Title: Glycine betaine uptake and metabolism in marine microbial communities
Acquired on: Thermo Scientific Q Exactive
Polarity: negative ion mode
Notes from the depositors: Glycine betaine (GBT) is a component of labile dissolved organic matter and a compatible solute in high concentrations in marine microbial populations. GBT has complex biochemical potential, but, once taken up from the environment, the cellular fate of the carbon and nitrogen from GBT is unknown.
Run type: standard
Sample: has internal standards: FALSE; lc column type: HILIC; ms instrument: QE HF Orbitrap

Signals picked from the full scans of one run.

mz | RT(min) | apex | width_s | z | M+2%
143.0353 | 0.08 | 8.9e5 | 6 | - | -
114.0185 | 0.08 | 8.5e5 | 4 | - | -
84.0191 | 0.08 | 8.0e5 | 6 | - | -
72.9919 | 0.08 | 7.9e5 | 6 | - | -
155.0356 | 0.08 | 7.3e5 | 7 | - | -
74.0235 | 0.08 | 7.1e5 | 5 | - | -
185.0827 | 0.08 | 6.3e5 | 6 | - | -
112.0393 | 0.08 | 5.6e5 | 9 | - | -
88.0028 | 0.08 | 5.1e5 | 6 | - | -
87.0075 | 0.08 | 4.6e5 | 7 | - | -
84.0079 | 0.08 | 4.6e5 | 5 | - | -
115.0025 | 0.08 | 4.3e5 | 16 | - | -
100.0029 | 0.08 | 3.8e5 | 4 | - | -
87.0188 | 0.08 | 3.6e5 | 5 | - | -
63.9913 | 0.08 | 2.9e5 | 4 | - | -
85.0032 | 0.08 | 2.5e5 | 9 | - | -
94.9922 | 0.08 | 1.9e5 | 4 | - | -
99.0076 | 0.08 | 1.6e5 | 13 | - | -
162.8926 | 0.12 | 7.3e5 | 5 | - | -
112.9845 | 0.12 | 3.0e5 | 10 | - | -
118.9171 | 0.12 | 2.3e5 | 9 | - | -
96.9686 | 0.12 | 2.2e5 | 22 | - | -
95.0239 | 0.16 | 7.9e5 | 6 | - | -
107.0239 | 0.16 | 6.6e5 | 5 | - | -
123.0666 | 0.16 | 5.6e5 | 3 | - | -
162.0778 | 0.16 | 4.5e5 | 4 | - | -
89.0232 | 0.16 | 1.3e5 | 9 | - | -
112.9981 | 0.18 | 4.4e5 | 21 | - | -
336.3276 | 0.18 | 1.5e5 | 6 | - | -
96.9762 | 0.18 | 8.7e4 | 7 | - | -
138.9095 | 0.20 | 2.1e5 | 54 | - | -
281.2489 | 0.20 | 2.0e5 | 6 | - | -
71.0126 | 0.20 | 2.0e5 | 23 | - | -
61.0269 | 0.21 | 2.6e5 | 15 | - | -
201.9057 | 0.21 | 1.0e5 | 9 | - | -
61.0358 | 0.23 | 2.4e5 | 16 | - | -
102.0549 | 0.23 | 1.7e5 | 6 | - | -
227.9497 | 0.24 | 2.4e5 | 11 | - | -
325.1845 | 0.24 | 1.4e5 | 15 | - | -
117.0182 | 0.26 | 4.3e5 | 12 | - | -
